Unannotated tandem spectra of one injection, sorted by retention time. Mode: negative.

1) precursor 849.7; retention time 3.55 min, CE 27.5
739.6: 10.2
753.7: 9.6
768.9: 7.1
780.1: 8.6
789.5: 8.1
794.2: 14.4
816.0: 100.0
818.0: 7.1
828.4: 7.7
837.0: 25.4

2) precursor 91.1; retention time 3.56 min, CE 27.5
58.9: 6.2
70.9: 7.1
89.0: 4.2
91.0: 100.0

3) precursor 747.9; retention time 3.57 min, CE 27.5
667.1: 8.9
688.8: 10.6
692.4: 20.5
699.3: 9.7
703.6: 93.8
714.5: 100.0
727.8: 12.2
732.3: 60.5
733.0: 21.3
737.0: 25.7

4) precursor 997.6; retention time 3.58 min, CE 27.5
971.3: 5.8
977.0: 100.0
982.6: 34.4
983.3: 31.1
985.6: 5.3

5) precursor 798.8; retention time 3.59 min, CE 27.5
754.2: 38.9
754.9: 15.5
760.8: 16.7
765.3: 100.0
775.5: 8.1
776.3: 5.5
782.8: 4.2
783.4: 21.3
787.8: 15.3

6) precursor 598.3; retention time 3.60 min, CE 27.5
472.0: 19.0
517.0: 47.7
556.7: 11.1
559.2: 12.7
562.5: 80.2
567.0: 26.0
571.5: 58.5
585.8: 100.0
586.6: 17.6
589.3: 76.1

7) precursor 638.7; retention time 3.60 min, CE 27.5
506.9: 9.4
516.6: 16.2
517.3: 24.5
599.7: 9.6
603.3: 100.0
612.1: 66.5
618.0: 14.4
626.5: 73.3
627.2: 9.0
629.9: 25.0

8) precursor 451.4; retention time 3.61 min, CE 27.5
225.1: 100.0
226.1: 10.8
367.3: 15.2
433.3: 49.3
434.4: 12.0

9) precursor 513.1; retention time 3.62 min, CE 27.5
450.8: 8.6
451.5: 100.0
495.4: 9.0

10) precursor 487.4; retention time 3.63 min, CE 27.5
411.1: 10.1
412.3: 53.0
413.3: 20.7
429.4: 8.5
442.6: 14.6
443.5: 18.6
451.5: 100.0
452.4: 9.4
468.3: 23.3
469.3: 20.9

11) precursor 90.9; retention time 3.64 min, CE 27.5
59.0: 5.3
71.0: 7.8
89.1: 3.4
91.0: 100.0

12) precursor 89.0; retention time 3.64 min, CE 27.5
88.9: 100.0

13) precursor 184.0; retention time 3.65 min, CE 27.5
68.9: 21.3
72.9: 9.6
89.0: 100.0
108.9: 24.5
125.0: 10.9
139.0: 75.5
140.0: 15.3
142.2: 10.9
165.0: 94.4
165.9: 16.1

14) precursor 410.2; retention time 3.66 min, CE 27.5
127.9: 28.6
219.2: 8.8
263.1: 53.5
264.1: 4.7
281.2: 45.0
329.2: 6.8
367.2: 4.4
392.2: 100.0
393.2: 15.7

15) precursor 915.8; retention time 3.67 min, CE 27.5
897.6: 6.4
906.8: 100.0
907.6: 19.9

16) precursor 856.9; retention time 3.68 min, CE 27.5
717.1: 11.2
792.7: 26.5
793.5: 4.6
796.6: 5.3
797.2: 100.0
801.7: 27.6
843.5: 7.1

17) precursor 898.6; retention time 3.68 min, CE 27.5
839.7: 4.2
846.7: 5.5
854.6: 13.0
861.4: 16.2
862.0: 16.5
862.6: 5.0
876.7: 100.0
877.7: 7.8
883.7: 7.7

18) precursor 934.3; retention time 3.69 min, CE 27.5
591.4: 11.4
681.4: 24.8
682.1: 28.1
709.0: 15.5
710.0: 100.0
710.8: 92.9
767.6: 17.9
834.1: 11.9
924.5: 20.1
925.1: 16.5

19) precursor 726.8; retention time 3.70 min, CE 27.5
695.9: 10.3
696.6: 12.2
700.5: 4.5
702.1: 5.3
706.7: 19.1
707.7: 4.9
711.2: 100.0
712.1: 12.2
715.5: 5.4

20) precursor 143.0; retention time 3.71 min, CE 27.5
99.0: 1.1
125.0: 1.6
143.1: 100.0

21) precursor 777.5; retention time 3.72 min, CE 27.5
717.1: 13.3
726.1: 15.5
757.2: 6.7
757.8: 17.3
758.5: 4.2
762.0: 100.0
762.7: 16.7
764.2: 10.3
766.4: 6.9

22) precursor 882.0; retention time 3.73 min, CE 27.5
766.5: 7.2
792.8: 28.1
793.5: 6.6
821.7: 54.4
822.4: 20.9
826.3: 30.2
827.4: 6.4
843.3: 13.0
847.6: 22.1
848.2: 100.0

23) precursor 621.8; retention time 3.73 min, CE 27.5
467.8: 13.7
473.8: 4.7
477.7: 15.5
478.3: 12.5
483.7: 49.1
484.5: 10.4
577.6: 5.7
605.9: 32.2
609.5: 100.0
612.8: 5.8

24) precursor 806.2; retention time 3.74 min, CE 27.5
786.2: 12.7
790.6: 100.0
795.1: 4.3

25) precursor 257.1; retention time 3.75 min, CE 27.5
195.2: 45.7
196.2: 6.6
239.1: 100.0
240.2: 14.7

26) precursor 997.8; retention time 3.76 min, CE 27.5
719.5: 8.2
745.4: 20.2
746.0: 19.4
764.9: 8.3
773.1: 8.0
774.3: 100.0
775.2: 16.3
831.8: 8.3
979.7: 8.1
988.8: 9.0

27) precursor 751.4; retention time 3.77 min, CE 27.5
516.8: 21.3
674.6: 13.3
696.1: 38.1
706.9: 64.4
713.5: 28.0
717.9: 100.0
718.7: 12.7
719.8: 11.0
731.6: 13.0
736.1: 95.6

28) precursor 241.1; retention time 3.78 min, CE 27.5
198.0: 100.0
199.1: 12.5

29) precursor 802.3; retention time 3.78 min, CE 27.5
757.8: 33.8
758.6: 7.5
764.3: 13.5
766.7: 6.8
768.9: 100.0
775.7: 30.9
779.7: 7.8
786.6: 22.5
787.5: 7.8
791.1: 6.9

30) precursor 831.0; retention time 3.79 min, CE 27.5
708.6: 4.0
775.5: 6.3
786.4: 88.2
787.3: 4.9
793.0: 6.8
797.3: 100.0
811.2: 7.8
815.2: 71.5
816.0: 16.0
819.7: 15.0

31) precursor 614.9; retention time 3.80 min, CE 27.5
423.5: 8.6
570.6: 8.3
577.1: 4.8
581.7: 100.0
599.4: 43.2
601.3: 9.9
602.8: 4.3
603.8: 12.5

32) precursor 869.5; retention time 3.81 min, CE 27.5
618.4: 4.0
659.4: 4.4
694.5: 4.6
738.5: 100.0
739.5: 39.7

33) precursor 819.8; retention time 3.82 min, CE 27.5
487.5: 18.7
701.9: 10.1
702.6: 9.8
765.8: 9.6
769.6: 8.6
775.7: 100.0
801.9: 15.9
804.0: 7.7
807.8: 25.0
808.5: 7.7

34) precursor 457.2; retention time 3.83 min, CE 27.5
311.1: 7.2
313.2: 16.6
343.1: 20.9
345.1: 100.0
346.2: 20.1
375.2: 58.2
376.4: 20.7
377.1: 85.4
378.2: 19.0

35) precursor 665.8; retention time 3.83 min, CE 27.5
487.2: 4.1
627.9: 7.5
632.5: 100.0
652.3: 11.4

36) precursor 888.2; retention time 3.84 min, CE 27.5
487.2: 12.6
801.0: 10.9
825.8: 28.4
833.5: 10.6
843.6: 100.0
865.5: 13.5
869.7: 33.8
870.6: 11.2
871.7: 11.5
875.8: 51.9

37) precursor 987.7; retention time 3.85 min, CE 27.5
729.0: 26.6
757.2: 32.9
764.2: 100.0
765.0: 31.9
791.7: 24.4
792.4: 58.8
793.2: 65.5
850.2: 24.2
876.2: 99.1
969.7: 24.1

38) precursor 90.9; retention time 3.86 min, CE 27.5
59.0: 5.1
70.9: 8.0
88.9: 2.4
91.0: 100.0

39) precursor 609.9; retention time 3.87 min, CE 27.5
556.2: 17.7
588.2: 21.4
590.7: 18.1
591.4: 21.8
593.3: 19.7
594.2: 100.0
595.2: 31.9
596.7: 80.4
597.7: 52.6
600.1: 37.7

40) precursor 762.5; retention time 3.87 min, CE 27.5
735.4: 5.0
736.3: 7.6
739.6: 40.3
742.3: 16.6
743.2: 7.4
744.1: 45.3
746.3: 10.4
747.1: 100.0
750.3: 18.7
751.4: 20.0

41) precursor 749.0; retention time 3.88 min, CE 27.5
421.7: 7.4
441.7: 7.8
647.9: 5.4
649.1: 7.2
654.1: 12.4
654.8: 5.8
663.1: 100.0
664.0: 19.4
715.2: 11.9
737.5: 5.2

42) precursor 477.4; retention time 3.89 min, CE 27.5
391.3: 100.0
392.3: 17.0
415.4: 69.5
416.4: 20.2
459.3: 46.5
460.3: 13.6

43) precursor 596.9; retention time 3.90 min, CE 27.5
423.4: 10.4
563.5: 8.9
573.8: 9.9
578.4: 20.5
580.3: 7.1
581.4: 11.7
584.9: 39.4
585.9: 100.0

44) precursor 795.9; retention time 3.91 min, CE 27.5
727.1: 26.8
755.8: 98.2
765.4: 79.0
771.2: 34.7
775.3: 40.6
776.1: 33.0
780.1: 100.0
780.9: 23.4
781.6: 46.3
786.0: 70.3

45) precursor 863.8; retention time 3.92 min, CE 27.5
764.1: 13.0
809.2: 15.8
837.6: 25.2
838.4: 20.2
841.7: 39.9
842.6: 17.7
843.7: 19.9
847.4: 35.9
848.1: 100.0
853.7: 60.3

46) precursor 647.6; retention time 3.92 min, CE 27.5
602.2: 11.4
606.8: 40.6
609.7: 26.7
614.4: 56.3
618.2: 8.6
628.3: 34.8
629.6: 9.1
631.4: 85.5
635.3: 96.3
636.0: 100.0

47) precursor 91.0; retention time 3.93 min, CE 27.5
59.0: 4.9
61.1: 0.6
71.0: 9.1
89.0: 2.4
91.0: 100.0

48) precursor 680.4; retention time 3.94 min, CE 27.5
661.6: 9.3
669.3: 100.0

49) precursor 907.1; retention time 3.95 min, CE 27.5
876.7: 22.8
880.5: 12.3
882.7: 36.9
885.0: 13.6
887.6: 33.9
891.2: 97.6
892.3: 64.4
893.2: 18.8
895.1: 22.2
897.2: 100.0

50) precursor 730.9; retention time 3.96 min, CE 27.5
566.3: 14.8
668.5: 83.5
671.5: 47.2
672.4: 11.8
675.6: 100.0
697.0: 17.1
711.3: 17.5
712.2: 20.3
715.5: 11.8
716.7: 11.7

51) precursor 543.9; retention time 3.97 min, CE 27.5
432.3: 4.5
499.6: 5.3
523.2: 52.9
525.3: 20.8
526.1: 14.2
529.1: 100.0
529.7: 13.9
531.8: 88.8
532.5: 27.1
534.5: 15.1

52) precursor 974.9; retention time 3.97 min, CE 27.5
349.2: 11.1
876.0: 9.9
948.8: 10.9
952.5: 15.1
953.3: 20.7
954.7: 52.6
955.6: 15.5
958.9: 100.0
959.8: 23.5
964.8: 65.2

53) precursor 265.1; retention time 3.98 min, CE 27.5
93.0: 9.0
108.9: 100.0
178.0: 17.7
179.0: 20.9
218.1: 13.5
220.3: 11.4
221.0: 23.1
244.1: 13.0
246.0: 38.3
247.0: 15.7

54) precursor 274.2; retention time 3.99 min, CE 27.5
200.1: 7.9
230.1: 100.0
231.1: 11.6

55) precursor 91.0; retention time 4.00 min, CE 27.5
59.0: 5.0
71.0: 9.4
88.9: 2.3
91.1: 100.0

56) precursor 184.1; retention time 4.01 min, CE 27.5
69.1: 13.5
89.0: 65.9
92.9: 11.1
109.0: 14.7
125.1: 21.6
139.0: 100.0
140.1: 15.1
141.0: 15.7
146.9: 17.2
164.9: 65.2

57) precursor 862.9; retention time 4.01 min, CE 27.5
487.3: 12.8
765.7: 15.9
766.6: 16.5
812.3: 15.6
817.7: 13.7
818.5: 100.0
840.8: 12.0
844.6: 15.7
845.4: 21.0
850.6: 42.6

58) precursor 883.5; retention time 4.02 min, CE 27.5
632.5: 4.3
673.5: 6.3
752.3: 100.0
753.4: 41.9

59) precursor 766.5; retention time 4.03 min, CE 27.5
722.1: 14.6
725.7: 50.4
729.7: 17.4
735.7: 69.6
741.8: 99.0
745.7: 63.7
746.4: 34.4
750.4: 26.3
751.5: 100.0
756.4: 92.2

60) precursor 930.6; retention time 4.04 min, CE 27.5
487.3: 16.5
880.0: 15.6
886.1: 100.0
887.0: 12.4
889.5: 28.9
890.3: 12.7
912.1: 10.5
912.7: 30.2
913.5: 10.8
918.3: 18.7

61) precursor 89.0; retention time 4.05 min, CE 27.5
71.0: 0.8
89.0: 100.0

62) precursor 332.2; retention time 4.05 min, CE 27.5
167.1: 4.8
211.0: 12.3
245.1: 100.0
246.1: 7.5

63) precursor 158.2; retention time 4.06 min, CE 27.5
114.9: 0.1
125.0: 0.1
127.0: 0.1
128.0: 0.1
139.1: 0.1
158.3: 100.0

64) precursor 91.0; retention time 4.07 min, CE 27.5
59.0: 4.9
71.0: 4.2
89.0: 3.1
90.9: 100.0

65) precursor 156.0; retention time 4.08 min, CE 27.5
155.2: 16.2
156.2: 100.0

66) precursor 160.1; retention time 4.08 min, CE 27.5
159.1: 100.0
160.2: 18.3

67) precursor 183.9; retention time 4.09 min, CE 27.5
69.0: 12.5
89.0: 88.5
93.1: 16.3
101.1: 8.5
109.0: 15.5
110.9: 13.4
139.1: 100.0
140.1: 11.5
164.9: 71.7
166.0: 19.0

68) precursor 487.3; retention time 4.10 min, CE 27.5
167.0: 52.0
189.0: 16.6
357.4: 18.2
383.4: 12.7
443.4: 22.2
444.1: 14.5
466.5: 11.2
468.5: 13.2
469.2: 100.0
470.3: 23.7

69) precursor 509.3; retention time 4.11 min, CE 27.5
389.3: 28.0
390.4: 7.9
473.3: 11.2
474.4: 4.5
491.3: 100.0
492.4: 26.7

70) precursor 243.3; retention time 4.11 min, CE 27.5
78.8: 100.0
225.0: 4.2

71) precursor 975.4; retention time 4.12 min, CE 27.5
487.3: 100.0
567.2: 33.6

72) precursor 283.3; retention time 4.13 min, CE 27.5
221.2: 100.0
222.2: 12.4
265.1: 65.7
266.2: 8.5

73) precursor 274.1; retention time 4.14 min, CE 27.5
200.0: 100.0

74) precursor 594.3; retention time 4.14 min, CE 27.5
496.3: 53.8
497.5: 15.5
514.4: 31.1
515.4: 10.9
576.3: 100.0
577.4: 28.5

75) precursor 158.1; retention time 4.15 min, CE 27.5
111.9: 3.2
112.9: 1.9
115.0: 1.0
125.1: 0.7
139.0: 1.0
141.0: 0.8
158.1: 100.0

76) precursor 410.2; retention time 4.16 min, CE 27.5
128.0: 15.2
281.1: 80.9
282.1: 9.0
366.3: 14.4
392.2: 100.0
393.3: 17.9

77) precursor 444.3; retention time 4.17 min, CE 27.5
128.0: 29.4
146.0: 31.8
271.2: 25.6
314.3: 19.3
315.3: 58.6
316.2: 11.9
400.2: 59.2
401.3: 14.7
426.2: 100.0
427.2: 23.4

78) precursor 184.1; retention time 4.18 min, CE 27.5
69.0: 13.1
89.0: 81.4
100.8: 18.9
109.1: 17.2
125.0: 21.2
137.0: 13.2
139.0: 100.0
140.4: 18.6
141.1: 13.2
165.0: 75.6

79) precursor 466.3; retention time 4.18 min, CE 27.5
168.0: 95.7
299.3: 49.7
300.3: 9.4
378.1: 8.9
379.3: 9.2
422.2: 30.6
423.2: 11.8
447.1: 10.8
448.2: 100.0
449.2: 17.0

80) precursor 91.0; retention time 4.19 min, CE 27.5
59.0: 6.1
70.9: 7.4
75.0: 0.3
88.8: 4.8
90.8: 100.0

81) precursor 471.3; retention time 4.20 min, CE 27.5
352.3: 50.1
356.3: 30.7
396.3: 100.0
397.5: 24.3
409.3: 64.6
410.2: 15.3
427.3: 59.8
428.4: 18.1
453.3: 49.5
454.4: 14.7

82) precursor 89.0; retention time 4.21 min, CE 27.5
89.0: 100.0

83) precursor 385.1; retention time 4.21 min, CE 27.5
305.1: 100.0
306.1: 21.1

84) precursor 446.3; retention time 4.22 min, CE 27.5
128.0: 24.7
146.1: 10.9
273.3: 19.1
274.3: 5.2
317.2: 12.3
402.3: 50.7
403.4: 12.2
407.2: 4.9
428.2: 100.0
429.2: 24.6

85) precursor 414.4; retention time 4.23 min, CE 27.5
277.3: 10.6
321.4: 13.2
339.2: 75.0
340.2: 15.7
352.3: 64.2
353.4: 14.7
370.4: 43.0
371.3: 13.4
396.2: 100.0
397.3: 25.4

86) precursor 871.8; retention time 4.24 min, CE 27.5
771.9: 36.6
772.7: 23.6
782.3: 21.4
788.6: 51.7
808.5: 30.8
850.4: 29.4
852.0: 59.7
855.5: 100.0
856.4: 54.4
861.6: 76.8

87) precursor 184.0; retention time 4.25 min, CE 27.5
68.9: 13.0
89.0: 48.2
92.7: 11.5
101.0: 7.1
109.0: 19.8
125.0: 7.9
139.0: 100.0
141.0: 8.4
165.1: 53.2
166.0: 7.9

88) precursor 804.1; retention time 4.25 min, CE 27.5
763.2: 38.7
763.8: 38.8
773.4: 69.6
779.1: 45.4
779.8: 100.0
783.4: 50.3
788.0: 41.4
789.1: 56.3
789.8: 85.2
794.1: 76.7

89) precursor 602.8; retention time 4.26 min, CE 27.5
591.8: 100.0

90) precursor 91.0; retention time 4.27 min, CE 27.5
59.0: 4.7
71.0: 6.6
88.9: 3.2
90.9: 100.0

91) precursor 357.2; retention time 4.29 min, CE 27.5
277.3: 15.6
312.4: 7.4
321.4: 18.0
322.3: 5.1
339.2: 100.0
340.3: 22.8

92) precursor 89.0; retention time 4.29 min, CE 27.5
88.9: 100.0

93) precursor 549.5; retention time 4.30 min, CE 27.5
463.4: 100.0
464.4: 26.3
487.4: 74.6
488.4: 18.8
531.3: 53.5
532.4: 15.1

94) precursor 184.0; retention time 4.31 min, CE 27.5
57.1: 5.4
88.9: 28.5
109.0: 13.2
139.0: 100.0
140.0: 14.8
141.0: 5.3
155.1: 9.6
155.9: 5.1
165.1: 40.6
167.1: 24.5

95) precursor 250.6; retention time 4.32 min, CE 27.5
136.9: 33.5
174.8: 19.3
186.3: 18.1
188.9: 39.8
193.1: 17.0
204.9: 19.2
206.0: 42.9
206.9: 100.0
232.7: 43.3
235.0: 38.9

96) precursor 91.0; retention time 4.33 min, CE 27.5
59.0: 4.6
70.9: 5.3
88.9: 3.5
90.9: 100.0

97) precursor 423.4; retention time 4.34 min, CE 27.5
154.1: 86.0
155.0: 16.5
361.8: 18.2
378.3: 58.3
380.2: 14.9
381.6: 16.3
392.4: 12.2
404.4: 22.6
405.2: 100.0
406.3: 24.9

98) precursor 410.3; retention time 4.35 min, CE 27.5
128.0: 35.9
154.1: 9.8
252.2: 7.3
281.2: 100.0
282.1: 14.8
365.3: 16.7
366.2: 22.6
367.2: 5.7
391.3: 8.4
392.5: 13.8

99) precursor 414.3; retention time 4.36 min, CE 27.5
321.2: 20.9
339.3: 73.1
340.2: 15.6
352.4: 48.2
353.4: 12.1
355.3: 12.7
370.3: 54.6
371.3: 12.1
396.3: 100.0
397.4: 34.8

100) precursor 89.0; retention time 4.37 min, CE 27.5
88.0: 2.9
89.0: 100.0

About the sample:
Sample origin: Rattus norvegicus
Mass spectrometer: Thermo Q Exactive Orbitrap
Sample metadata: material: brain tissue; method: negative mode, reversed phase C18-PFP; chromatography: Reversed phase; ACE Excel 2 C18-PFP (100 x 2.1mm, 2um)
Title: Cocaine administration and withdrawal
Repository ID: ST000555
